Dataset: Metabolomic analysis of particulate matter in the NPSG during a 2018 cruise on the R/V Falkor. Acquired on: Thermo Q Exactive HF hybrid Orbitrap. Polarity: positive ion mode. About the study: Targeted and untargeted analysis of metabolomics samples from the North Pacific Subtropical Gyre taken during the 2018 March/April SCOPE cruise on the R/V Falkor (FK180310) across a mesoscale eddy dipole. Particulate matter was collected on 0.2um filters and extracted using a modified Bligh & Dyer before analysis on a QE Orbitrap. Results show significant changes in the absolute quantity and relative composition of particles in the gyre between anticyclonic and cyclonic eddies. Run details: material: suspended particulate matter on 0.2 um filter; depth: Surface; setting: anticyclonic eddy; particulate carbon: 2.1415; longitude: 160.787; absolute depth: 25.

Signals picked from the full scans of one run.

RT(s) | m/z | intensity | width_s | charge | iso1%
1048 | 394.243 | 4.2e4 | 16 | - | -
1048 | 115.557 | 3.9e4 | 36 | - | -
1050 | 143.070 | 4.2e4 | 51 | - | -
1050 | 126.091 | 3.8e4 | 15 | - | -
1051 | 84.012 | 2.0e5 | 356 | - | -
1052 | 232.984 | 7.7e4 | 200 | - | -
1052 | 332.170 | 4.0e4 | 27 | - | -
1054 | 113.096 | 4.3e4 | 21 | - | -
1055 | 227.212 | 3.9e4 | 10 | - | -
1055 | 220.118 | 3.9e4 | 13 | - | -
1056 | 167.143 | 3.9e4 | 23 | - | -
1058 | 316.175 | 4.5e4 | 75 | - | -
1058 | 352.196 | 4.2e4 | 21 | - | -
1058 | 112.084 | 4.1e4 | 23 | - | -
1059 | 142.054 | 2.1e5 | 350 | - | -
1059 | 338.217 | 3.8e4 | 14 | - | -
1060 | 311.185 | 4.1e4 | 5 | - | -
1062 | 93.022 | 4.2e4 | 59 | - | -
1062 | 278.211 | 3.9e4 | 28 | - | -
1065 | 177.055 | 5.1e4 | 320 | - | -
1066 | 95.050 | 7.9e4 | 16 | - | -
1066 | 130.933 | 6.3e4 | 246 | - | -
1066 | 273.133 | 4.5e4 | 65 | - | -
1066 | 279.159 | 4.1e4 | 11 | - | -
1066 | 366.212 | 4.0e4 | 7 | - | -
1067 | 95.546 | 4.2e4 | 15 | - | -
1068 | 224.128 | 4.2e4 | 23 | - | -
1068 | 284.004 | 3.8e4 | 9 | - | -
1070 | 397.972 | 4.0e4 | 52 | - | -
1070 | 394.243 | 3.9e4 | 16 | - | -
1070 | 332.170 | 3.8e4 | 10 | - | -
1071 | 140.004 | 1.7e5 | 332 | - | -
1071 | 85.065 | 4.7e4 | 52 | - | -
1071 | 341.196 | 4.2e4 | 44 | - | -
1071 | 190.957 | 6.3e4 | 269 | - | -
1071 | 266.160 | 3.9e4 | 17 | - | -
1072 | 241.019 | 1.7e5 | 271 | - | -
1072 | 143.055 | 6.5e4 | 342 | - | -
1072 | 183.035 | 5.4e4 | 25 | - | -
1072 | 229.107 | 4.4e4 | 15 | - | -
1072 | 176.025 | 4.2e4 | 112 | - | -
1072 | 83.050 | 3.9e4 | 15 | - | -
1073 | 167.067 | 1.9e5 | 355 | - | -
1073 | 224.037 | 3.8e4 | 41 | - | -
1075 | 496.917 | 5.0e4 | 70 | - | -
1075 | 214.144 | 4.0e4 | 21 | - | -
1076 | 314.997 | 1.4e5 | 330 | - | -
1078 | 231.123 | 3.8e4 | 27 | - | -
1080 | 95.049 | 5.7e4 | 9 | - | -
1081 | 106.038 | 4.0e4 | 75 | - | -
1082 | 119.069 | 4.0e4 | 57 | - | -
1085 | 96.081 | 7.8e4 | 406 | - | -
1085 | 438.998 | 4.2e4 | 17 | - | -
1085 | 142.048 | 4.1e4 | 10 | - | -
1086 | 124.038 | 1.8e5 | 356 | - | -
1086 | 160.012 | 6.6e4 | 200 | - | -
1087 | 154.005 | 5.2e4 | 145 | - | -
1087 | 414.981 | 4.8e4 | 97 | - | -
1088 | 227.018 | 1.7e5 | 337 | - | -
1088 | 437.997 | 6.6e4 | 245 | - | -
1088 | 247.960 | 5.1e4 | 179 | - | -
1088 | 115.557 | 3.9e4 | 8 | - | -
1088 | 112.062 | 3.9e4 | 72 | - | -
1088 | 196.097 | 3.8e4 | 16 | - | -
1089 | 299.149 | 4.3e4 | 19 | - | -
1089 | 394.244 | 4.1e4 | 4 | - | -
1090 | 157.028 | 1.9e5 | 367 | - | -
1090 | 145.934 | 4.4e4 | 149 | - | -
1090 | 224.979 | 4.1e4 | 21 | - | -
1091 | 95.049 | 6.2e4 | 6 | - | -
1091 | 411.989 | 4.4e4 | 53 | - | -
1091 | 137.060 | 4.3e4 | 44 | - | -
1092 | 140.082 | 5.1e4 | 25 | - | -
1094 | 184.075 | 6.7e4 | 350 | - | -
1094 | 140.015 | 4.3e4 | 34 | - | -
1094 | 278.211 | 3.9e4 | 67 | - | -
1095 | 269.175 | 4.5e4 | 88 | - | -
1095 | 60.058 | 4.1e4 | 50 | - | -
1095 | 142.048 | 3.9e4 | 12 | - | -
1096 | 334.222 | 4.0e4 | 81 | - | -
1097 | 309.041 | 1.3e5 | 64 | - | -
1097 | 367.094 | 1.3e5 | 47 | - | -
1097 | 141.139 | 6.0e4 | 43 | - | -
1097 | 251.128 | 4.2e4 | 33 | - | -
1097 | 501.913 | 3.8e4 | 16 | - | -
1098 | 130.967 | 8.6e4 | 327 | - | -
1098 | 132.965 | 4.4e4 | 10 | - | -
1098 | 83.018 | 4.1e4 | 9 | - | -
1098 | 90.526 | 3.9e4 | 7 | - | -
1105 | 83.015 | 1.8e5 | 355 | - | -
1105 | 95.049 | 7.2e4 | 5 | - | -
1107 | 238.035 | 3.9e4 | 77 | - | -
1108 | 158.015 | 1.9e5 | 281 | - | -
1108 | 173.992 | 1.1e5 | 217 | - | -
1109 | 222.024 | 4.3e4 | 48 | - | -
1112 | 95.546 | 5.6e4 | 17 | - | -
1113 | 128.954 | 2.9e5 | 4 | - | -
1113 | 94.546 | 2.8e5 | 61 | - | -
1113 | 95.049 | 6.7e4 | 15 | - | -
1115 | 114.956 | 4.0e4 | 62 | - | -
1117 | 290.269 | 5.2e4 | 149 | - | -
1118 | 125.986 | 6.1e4 | 190 | - | -
1118 | 394.244 | 4.1e4 | 5 | - | -
1118 | 115.095 | 4.0e4 | 25 | - | -
1118 | 115.557 | 4.0e4 | 24 | - | -
1119 | 140.107 | 4.3e4 | 13 | - | -
1119 | 192.102 | 3.9e4 | 12 | - | -
1119 | 112.062 | 3.8e4 | 22 | - | -
1120 | 113.096 | 4.3e4 | 27 | - | -
1121 | 177.091 | 3.8e4 | 27 | - | -
1122 | 157.980 | 9.0e4 | 306 | - | -
1122 | 95.050 | 6.5e4 | 14 | - | -
1122 | 143.070 | 3.9e4 | 88 | - | -
1125 | 142.048 | 4.3e4 | 36 | - | -
1126 | 209.154 | 4.4e4 | 15 | - | -
1130 | 183.035 | 3.9e4 | 32 | - | -
1131 | 167.013 | 1.8e5 | 282 | - | -
1131 | 153.127 | 3.9e4 | 16 | - | -
1131 | 224.055 | 3.8e4 | 8 | - | -
1132 | 94.546 | 2.5e5 | 14 | - | -
1134 | 95.546 | 4.5e4 | 31 | - | -
1134 | 173.081 | 4.3e4 | 31 | - | -
1134 | 140.107 | 3.8e4 | 38 | - | -
1135 | 414.980 | 4.7e4 | 44 | - | -
1136 | 253.965 | 9.5e4 | 113 | - | -
1136 | 169.046 | 8.5e4 | 250 | - | -
1136 | 95.049 | 5.3e4 | 8 | - | -
1137 | 116.002 | 2.6e5 | 339 | - | -
1138 | 152.036 | 1.2e5 | 274 | - | -
1139 | 316.212 | 4.3e4 | 61 | - | -
1139 | 132.965 | 4.0e4 | 12 | - | -
1139 | 228.069 | 3.9e4 | 5 | - | -
1139 | 115.095 | 3.8e4 | 8 | - | -
1139 | 297.049 | 3.8e4 | 23 | - | -
1140 | 95.050 | 6.6e4 | 10 | - | -
1143 | 213.099 | 4.3e4 | 65 | - | -
1143 | 102.022 | 2.0e5 | 279 | - | -
1143 | 128.019 | 5.5e4 | 137 | - | -
1143 | 143.040 | 4.4e4 | 108 | - | -
1143 | 98.069 | 3.9e4 | 63 | - | -
1145 | 238.988 | 9.8e4 | 93 | - | -
1145 | 143.030 | 5.7e4 | 98 | - | -
1145 | 125.020 | 3.9e4 | 128 | - | -
1145 | 280.176 | 3.8e4 | 5 | - | -
1146 | 72.081 | 2.5e5 | 288 | - | -
1146 | 237.987 | 2.4e5 | 134 | - | -
1150 | 95.049 | 6.0e4 | 8 | - | -
1150 | 126.035 | 4.1e4 | 47 | - | -
1150 | 212.938 | 4.0e4 | 20 | - | -
1151 | 101.985 | 7.8e4 | 342 | - | -
1151 | 167.143 | 3.9e4 | 24 | - | -
1153 | 239.985 | 1.0e5 | 160 | - | -
1153 | 110.009 | 4.9e4 | 167 | - | -
1153 | 241.107 | 4.5e4 | 23 | - | -
1153 | 316.175 | 4.2e4 | 22 | - | -
1153 | 224.037 | 4.1e4 | 56 | - | -
1153 | 228.123 | 4.0e4 | 34 | - | -
1156 | 118.035 | 1.8e5 | 190 | - | -
1156 | 238.951 | 4.6e4 | 33 | - | -
1158 | 112.062 | 4.2e4 | 36 | - | -
1158 | 173.081 | 3.9e4 | 23 | - | -
1161 | 173.117 | 4.4e4 | 8 | - | -
1162 | 104.908 | 4.0e4 | 155 | - | -
1164 | 153.033 | 1.4e5 | 283 | - | -
1164 | 279.159 | 3.8e4 | 13 | - | -
1164 | 100.113 | 1.3e5 | 301 | - | -
1164 | 236.953 | 1.2e5 | 40 | - | -
1165 | 303.959 | 5.6e4 | 46 | - | -
1165 | 159.061 | 3.9e4 | 19 | - | -
1167 | 237.954 | 5.0e4 | 34 | - | -
1167 | 328.904 | 4.1e4 | 8 | - | -
1168 | 184.181 | 5.5e4 | 214 | - | -
1168 | 222.024 | 5.2e4 | 46 | - | -
1168 | 303.926 | 4.3e4 | 13 | - | -
1169 | 94.546 | 2.7e5 | 51 | - | -
1169 | 122.072 | 6.5e4 | 361 | - | -
1169 | 149.117 | 4.4e4 | 133 | - | -
1170 | 302.925 | 1.0e5 | 17 | - | -
1170 | 179.997 | 8.9e4 | 39 | - | -
1170 | 364.196 | 4.2e4 | 5 | - | -
1171 | 208.039 | 4.2e4 | 38 | - | -
1172 | 195.974 | 2.3e5 | 46 | - | -
1172 | 221.023 | 2.2e5 | 53 | - | -
1172 | 223.987 | 1.4e5 | 40 | 1 | 26
1172 | 368.897 | 9.4e4 | 8 | - | -
1172 | 209.154 | 4.1e4 | 6 | - | -
1172 | 356.279 | 3.9e4 | 8 | - | -
1173 | 197.972 | 3.8e4 | 15 | - | -
1174 | 154.948 | 6.7e4 | 60 | - | -
1174 | 95.049 | 6.5e4 | 14 | - | -
1174 | 102.128 | 1.6e5 | 310 | - | -
1174 | 151.148 | 3.8e4 | 7 | - | -
1175 | 113.108 | 2.8e5 | 311 | - | -
1175 | 220.920 | 1.6e5 | 16 | - | -
1175 | 222.953 | 1.2e5 | 21 | - | -
1175 | 237.001 | 7.5e4 | 22 | - | -
1175 | 239.964 | 7.0e4 | 43 | - | -
1176 | 261.946 | 1.4e5 | 20 | - | -
1176 | 115.123 | 1.1e5 | 307 | - | -
1176 | 131.118 | 1.1e5 | 380 | - | -
1176 | 150.001 | 1.0e5 | 22 | - | -
1176 | 178.963 | 1.0e5 | 24 | - | -
1176 | 267.976 | 9.7e4 | 46 | - | -
1176 | 223.021 | 7.5e4 | 34 | - | -
1176 | 143.154 | 6.3e4 | 154 | - | -
1176 | 311.966 | 4.2e4 | 23 | - | -
1177 | 87.092 | 1.9e5 | 352 | - | -
1177 | 196.974 | 5.4e4 | 20 | - | -
1177 | 220.953 | 5.1e4 | 8 | - | -
1178 | 246.932 | 1.1e5 | 15 | - | -
1178 | 289.958 | 7.5e4 | 18 | - | -
1178 | 313.163 | 3.9e4 | 14 | - | -
1179 | 80.980 | 9.8e4 | 32 | - | -
1180 | 260.912 | 1.9e5 | 21 | - | -
1180 | 218.955 | 1.6e5 | 18 | - | -
1180 | 285.928 | 1.4e5 | 18 | - | -
1180 | 140.017 | 1.4e5 | 32 | - | -
1180 | 148.967 | 1.3e5 | 39 | - | -
1180 | 87.056 | 5.1e4 | 108 | - | -
1181 | 82.945 | 9.9e4 | 31 | - | -
1181 | 245.968 | 8.6e4 | 18 | - | -
1181 | 285.961 | 8.5e4 | 18 | - | -
1181 | 98.097 | 7.5e4 | 158 | - | -
1181 | 327.918 | 4.9e4 | 8 | - | -
1181 | 158.165 | 4.5e4 | 160 | - | -
1182 | 138.938 | 4.1e4 | 6 | - | -
1183 | 204.910 | 8.3e4 | 13 | - | -
1183 | 123.010 | 8.1e4 | 30 | - | -
1184 | 227.970 | 2.1e5 | 36 | - | -
1184 | 174.946 | 1.6e5 | 27 | - | -
1184 | 326.884 | 1.3e5 | 22 | - | -
1184 | 376.878 | 1.3e5 | 26 | - | -
1184 | 288.924 | 1.1e5 | 23 | - | -
1184 | 164.920 | 8.3e4 | 23 | - | -
1184 | 484.840 | 7.0e4 | 16 | - | -
1185 | 286.924 | 1.7e5 | 18 | - | -
1185 | 548.814 | 1.5e5 | 15 | - | -
1185 | 313.996 | 1.3e5 | 39 | - | -
1185 | 165.012 | 1.2e5 | 34 | - | -
1185 | 300.904 | 9.7e4 | 26 | - | -
1185 | 177.976 | 9.7e4 | 13 | - | -
1185 | 418.869 | 9.5e4 | 19 | - | -
1185 | 162.962 | 6.0e4 | 9 | - | -
1186 | 720.764 | 9.6e4 | 4 | - | -
1186 | 179.010 | 8.9e4 | 27 | - | -
1187 | 266.929 | 2.6e5 | 41 | - | -
1187 | 254.913 | 2.2e5 | 57 | - | -
1187 | 458.827 | 1.3e5 | 13 | - | -
1187 | 167.154 | 1.1e5 | 202 | - | -
1187 | 352.896 | 8.9e4 | 18 | - | -
1187 | 192.138 | 8.5e4 | 36 | - | -
1187 | 163.978 | 7.6e4 | 7 | - | -
1187 | 335.978 | 6.2e4 | 9 | - | -
1187 | 327.178 | 5.0e4 | 5 | - | -
1188 | 80.948 | 2.7e5 | 31 | - | -
1188 | 392.855 | 1.1e5 | 20 | - | -
1188 | 351.900 | 9.9e4 | 14 | - | -
1188 | 310.906 | 9.3e4 | 27 | - | -
1188 | 564.791 | 8.9e4 | 4 | - | -
1188 | 140.082 | 8.2e4 | 23 | - | -
1189 | 243.948 | 1.0e5 | 12 | - | -
1189 | 225.207 | 8.4e4 | 16 | - | -
1189 | 285.131 | 6.1e4 | 25 | - | -
1189 | 206.914 | 5.6e4 | 12 | - | -
1189 | 95.049 | 5.3e4 | 8 | - | -
1189 | 239.089 | 5.3e4 | 6 | - | -
1189 | 350.866 | 4.9e4 | 7 | - | -
1190 | 269.136 | 1.1e5 | 27 | - | -
1190 | 129.030 | 1.1e5 | 8 | - | -
1190 | 588.807 | 8.7e4 | 15 | - | -
1190 | 188.909 | 6.7e4 | 7 | - | -
1190 | 310.875 | 6.7e4 | 13 | - | -
1191 | 482.842 | 1.8e5 | 23 | - | -
1191 | 186.912 | 1.8e5 | 40 | - | -
1191 | 333.902 | 1.4e5 | 49 | - | -
1192 | 352.876 | 2.0e5 | 44 | - | -
1192 | 294.952 | 1.8e5 | 34 | - | -
1192 | 188.128 | 1.2e5 | 17 | - | -
1192 | 610.801 | 1.1e5 | 14 | - | -
1192 | 341.157 | 1.1e5 | 21 | - | -
1192 | 386.874 | 1.0e5 | 19 | - | -
1192 | 561.826 | 8.2e4 | 8 | - | -
1192 | 233.991 | 7.2e4 | 5 | - | -
1192 | 399.198 | 5.5e4 | 5 | - | -
1192 | 147.984 | 8.4e4 | 26 | - | -
1193 | 253.917 | 1.9e5 | 36 | - | -
1193 | 270.894 | 1.3e5 | 37 | - | -
1193 | 129.061 | 1.3e5 | 16 | - | -
1193 | 128.817 | 1.0e5 | 22 | - | -
1193 | 336.898 | 9.2e4 | 18 | - | -
1193 | 327.141 | 8.9e4 | 12 | - | -
1193 | 193.122 | 7.1e4 | 5 | - | -
1193 | 190.954 | 6.3e4 | 7 | - | -
1194 | 120.940 | 1.5e5 | 55 | - | -
1194 | 187.978 | 1.4e5 | 23 | - | -
1194 | 334.898 | 1.3e5 | 25 | - | -
1194 | 109.076 | 7.1e4 | 13 | - | -
1195 | 84.056 | 8.6e4 | 11 | - | -
1195 | 64.987 | 6.7e4 | 14 | - | -
1196 | 135.102 | 2.5e5 | 318 | - | -
1196 | 119.090 | 1.1e5 | 424 | - | -
1196 | 271.115 | 1.1e5 | 28 | - | -
1196 | 189.957 | 9.6e4 | 20 | - | -
1196 | 460.841 | 9.3e4 | 13 | - | -
1196 | 255.121 | 9.2e4 | 20 | - | -
1196 | 483.843 | 8.1e4 | 8 | - | -
1196 | 594.833 | 6.5e4 | 5 | - | -
1197 | 654.778 | 1.1e5 | 21 | - | -
1197 | 267.120 | 8.4e4 | 22 | - | -
1198 | 294.873 | 2.3e5 | 35 | - | -
1198 | 75.100 | 2.1e5 | 8 | - | -
1198 | 418.847 | 1.8e5 | 22 | - | -
1198 | 385.183 | 8.1e4 | 22 | - | -
1198 | 622.357 | 7.8e4 | 11 | - | -
1199 | 440.828 | 2.7e5 | 33 | - | -
1199 | 398.841 | 2.5e5 | 37 | - | -
1199 | 129.031 | 2.1e5 | 6 | - | -
1199 | 128.876 | 1.4e5 | 21 | - | -
1199 | 675.839 | 1.4e5 | 7 | - | -
1199 | 268.902 | 9.8e4 | 6 | - | -
1199 | 369.188 | 8.1e4 | 7 | - | -
1199 | 209.942 | 7.8e4 | 7 | - | -
1200 | 128.878 | 1.5e5 | 5 | - | -
1200 | 524.812 | 1.3e5 | 24 | - | -
1200 | 329.157 | 1.2e5 | 32 | - | -
1200 | 295.152 | 9.6e4 | 32 | - | -
1200 | 360.922 | 9.0e4 | 13 | - | -
1200 | 84.912 | 6.5e4 | 5 | - | -
1200 | 604.812 | 5.8e4 | 5 | - | -
1201 | 633.348 | 9.2e4 | 14 | - | -
1201 | 103.087 | 8.8e4 | 7 | - | -
1202 | 759.821 | 1.6e5 | 5 | - | -
1202 | 386.887 | 1.0e5 | 24 | - | -
1202 | 84.964 | 9.1e4 | 15 | - | -
1202 | 248.931 | 8.6e4 | 20 | - | -
1202 | 233.991 | 7.4e4 | 5 | - | -
1202 | 854.792 | 1.4e5 | 17 | - | -
1203 | 61.048 | 2.3e5 | 21 | - | -
1203 | 843.803 | 9.8e4 | 9 | - | -
1203 | 781.800 | 7.8e4 | 7 | - | -
1204 | 242.914 | 2.8e5 | 31 | - | -
1204 | 544.828 | 2.6e5 | 76 | - | -
1204 | 813.772 | 1.2e5 | 13 | - | -
1204 | 667.788 | 1.1e5 | 9 | - | -
1204 | 228.902 | 1.1e5 | 25 | - | -
1205 | 124.087 | 2.3e5 | 57 | - | -
1205 | 425.853 | 2.0e5 | 30 | - | -
1205 | 354.877 | 1.3e5 | 41 | - | -
1205 | 348.878 | 1.2e5 | 30 | - | -
1205 | 94.066 | 8.7e4 | 18 | - | -
1205 | 211.094 | 8.3e4 | 37 | - | -
1206 | 532.813 | 2.9e5 | 28 | - | -
1206 | 60.056 | 1.3e5 | 256 | - | -
1206 | 202.180 | 1.1e5 | 14 | - | -
1206 | 122.071 | 6.6e4 | 5 | - | -
1207 | 522.839 | 1.1e5 | 28 | - | -
1207 | 294.913 | 1.0e5 | 15 | - | -
1207 | 113.071 | 1.0e5 | 8 | - | -
1207 | 593.806 | 9.3e4 | 6 | - | -
1207 | 91.055 | 8.7e4 | 10 | - | -
1208 | 438.864 | 2.5e5 | 29 | - | -
1208 | 444.855 | 1.7e5 | 20 | - | -
1208 | 583.809 | 1.6e5 | 15 | - | -
1208 | 267.120 | 1.3e5 | 10 | - | -
1208 | 229.950 | 1.2e5 | 34 | - | -
1208 | 311.146 | 1.2e5 | 41 | - | -
1208 | 613.336 | 1.1e5 | 8 | - | -
1208 | 438.833 | 1.0e5 | 34 | - | -
1208 | 235.850 | 8.5e4 | 21 | - | -
1209 | 227.297 | 1.7e5 | 40 | - | -
1210 | 615.799 | 1.7e5 | 11 | - | -
1210 | 739.311 | 1.4e5 | 16 | - | -
1210 | 677.775 | 1.1e5 | 15 | - | -
1210 | 835.756 | 1.0e5 | 7 | - | -
1210 | 359.894 | 9.9e4 | 8 | - | -
1210 | 102.092 | 8.9e4 | 4 | - | -
1210 | 647.778 | 8.9e4 | 23 | - | -
1210 | 638.778 | 1.8e5 | 27 | - | -
1210 | 870.702 | 1.3e5 | 14 | - | -
1210 | 376.859 | 1.2e5 | 27 | - | -
1210 | 783.776 | 9.9e4 | 13 | - | -
1211 | 454.842 | 1.6e5 | 54 | - | -
1211 | 181.122 | 1.1e5 | 5 | - | -
1211 | 436.841 | 1.1e5 | 5 | - | -
1211 | 360.922 | 1.0e5 | 20 | - | -
1211 | 152.948 | 1.0e5 | 10 | - | -
1211 | 96.045 | 9.2e4 | 7 | - | -
1211 | 130.134 | 8.2e4 | 6 | - | -
1212 | 637.782 | 2.4e5 | 30 | - | -
1212 | 866.756 | 2.2e5 | 10 | - | -
1212 | 426.850 | 1.6e5 | 69 | - | -
1212 | 678.816 | 1.3e5 | 4 | - | -
1212 | 709.782 | 1.3e5 | 20 | - | -
1212 | 591.358 | 1.0e5 | 6 | - | -
1213 | 571.810 | 2.8e5 | 32 | - | -
1213 | 526.834 | 2.6e5 | 10 | - | -
1213 | 165.071 | 1.0e5 | 6 | - | -
1213 | 606.824 | 1.0e5 | 11 | - | -
1214 | 188.948 | 1.1e5 | 25 | - | -
1214 | 537.874 | 1.1e5 | 12 | - | -
